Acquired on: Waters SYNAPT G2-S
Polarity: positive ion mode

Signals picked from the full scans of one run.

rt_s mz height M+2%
147 189.091 2.8e3 -
147 161.096 2.4e3 -
151 332.206 1.8e4 -
151 239.089 1.6e4 -
151 316.211 1.1e4 -
151 269.136 1.0e4 -
151 176.071 4.1e3 -
151 219.063 2.4e3 -
156 369.151 1.0e5 -
156 302.196 7.4e4 -
156 374.084 9.1e3 -
156 149.096 6.3e3 -
156 193.121 5.0e3 -
156 135.117 4.1e3 -
156 135.044 3.8e3 -
156 107.086 3.2e3 -
156 250.106 2.8e3 -
156 449.199 2.6e3 -
159 211.144 4.7e4 -
159 241.105 2.4e4 -
159 288.084 2.2e4 -
159 193.050 9.5e3 -
159 137.096 3.8e3 -
159 119.086 3.6e3 -
159 387.126 2.9e3 -
164 237.074 6.4e4 -
164 328.211 1.3e4 -
164 199.021 1.1e4 -
164 235.169 1.0e4 -
164 133.065 6.0e3 -
164 167.107 5.8e3 -
164 179.070 5.4e3 -
164 105.070 5.4e3 -
164 451.193 4.2e3 -
164 163.007 4.0e3 -
164 177.127 3.9e3 -
164 161.060 2.9e3 -
164 133.102 2.8e3 -
168 164.071 1.9e4 -
168 206.079 1.9e4 -
168 109.065 9.5e3 -
168 193.086 5.9e3 -
168 151.076 5.6e3 -
168 148.076 2.3e3 -
172 397.110 1.2e4 -
172 483.146 5.2e3 -
172 307.115 3.6e3 -
172 425.178 3.5e3 -
172 251.089 3.3e3 -
172 163.075 3.1e3 -
172 293.147 3.0e3 -
172 295.151 2.7e3 -
176 279.131 2.3e5 -
176 344.207 9.5e4 -
176 272.186 5.7e4 -
176 240.123 2.2e4 -
176 130.050 1.9e4 -
176 221.079 1.3e4 -
176 137.060 1.1e4 -
176 147.078 8.8e3 -
176 129.067 7.8e3 -
176 427.193 5.8e3 -
176 262.105 5.0e3 -
176 230.077 4.4e3 -
176 186.113 2.6e3 -
179 239.089 4.3e4 -
179 321.149 1.7e4 -
179 399.125 1.4e4 -
179 177.055 1.2e4 -
179 225.110 7.0e3 -
179 193.050 6.3e3 -
179 223.094 5.7e3 -
179 217.159 5.4e3 -
179 311.146 4.6e3 -
179 227.125 3.8e3 -
179 311.182 2.6e3 -
179 255.119 2.3e3 -
184 265.105 7.2e3 -
184 302.141 4.4e3 -
184 229.120 2.7e3 -
188 383.130 1.1e4 -
188 191.070 9.1e3 -
188 191.107 4.3e3 -
188 209.116 3.3e3 -
193 291.131 1.1e4 -
193 147.044 3.6e3 -
193 107.049 3.2e3 -
193 387.160 2.8e3 -
193 260.090 2.7e3 -
193 427.156 2.6e3 -
196 272.186 2.0e4 -
196 330.227 1.4e4 -
196 188.070 6.7e3 -
196 130.065 5.4e3 -
196 273.167 3.7e3 -
196 253.105 3.6e3 -
196 247.132 2.9e3 -
196 146.061 2.8e3 -
196 213.112 2.4e3 -
201 284.185 7.9e4 -
201 300.087 7.7e3 -
201 287.146 5.0e3 -
201 277.105 4.8e3 -
201 165.091 2.9e3 -
204 235.130 3.2e4 -
204 385.146 8.2e3 -
204 135.117 5.9e3 -
204 253.141 4.7e3 -
204 209.079 2.3e3 -
208 346.222 7.2e4 -
208 221.079 3.7e4 -
208 235.169 2.1e4 -
208 135.081 1.5e4 -
208 275.161 1.2e4 -
208 237.043 1.0e4 -
208 345.151 9.1e3 -
208 177.127 8.4e3 -
208 163.075 4.7e3 -
208 309.130 3.9e3 -
208 117.070 2.3e3 -
212 332.243 1.3e4 -
212 253.180 1.0e4 -
212 130.050 7.8e3 -
212 118.065 7.3e3 -
212 219.099 4.0e3 -
212 129.067 4.0e3 -
212 217.158 2.6e3 -
216 267.121 1.2e4 -
216 205.086 8.1e3 -
216 316.212 5.8e3 -
216 359.130 3.1e3 -
216 115.055 2.5e3 -
221 344.243 5.8e4 -
221 302.196 3.1e4 -
221 304.157 6.8e3 -
221 462.232 5.1e3 -
221 328.211 5.0e3 -
221 287.131 4.0e3 -
221 272.185 2.9e3 -
224 319.165 3.0e4 -
224 358.222 1.5e4 -
224 245.079 2.5e3 -
229 483.146 2.3e4 4
229 131.050 7.2e3 -
229 383.130 6.2e3 -
229 233.117 4.6e3 -
229 263.089 2.8e3 -
229 269.135 2.8e3 -
229 497.125 2.5e3 -
229 343.138 2.4e3 -
229 137.060 2.3e3 -
232 185.115 3.5e4 -
232 425.143 1.3e4 -
232 481.131 6.8e3 -
232 407.133 5.7e3 -
232 443.153 4.6e3 -
232 251.126 4.6e3 -
232 249.111 3.1e3 -
232 423.126 2.3e3 -
236 354.227 1.5e4 -
241 275.162 1.7e4 -
241 265.105 1.3e4 -
241 235.169 6.6e3 -
241 180.102 2.6e3 -
241 253.179 2.6e3 -
241 189.091 2.3e3 -
244 235.094 2.5e3 -
249 509.161 2.9e4 -
249 364.060 3.0e3 -
249 227.059 3.0e3 -
249 211.094 2.6e3 -
257 274.201 2.6e4 -
257 355.172 2.5e3 -
261 293.147 5.0e5 -
261 271.165 2.5e5 -
261 130.050 4.9e4 -
261 369.151 3.6e4 -
261 254.139 3.0e4 -
261 147.077 2.4e4 -
261 125.096 1.7e4 -
261 328.212 1.6e4 -
261 315.129 1.6e4 -
261 309.119 1.5e4 -
261 295.152 8.3e3 -
261 253.155 6.8e3 -
261 265.122 5.6e3 -
261 267.120 5.1e3 -
264 429.173 6.8e4 -
264 221.077 1.4e4 -
264 445.140 6.2e3 -
264 149.132 5.2e3 -
264 163.076 4.6e3 -
264 135.081 2.3e3 -
269 269.136 1.2e4 -
269 253.142 3.1e3 -
272 354.226 4.9e3 -
272 223.073 4.1e3 -
277 369.151 5.4e4 -
277 285.185 5.2e4 -
277 286.200 1.3e4 -
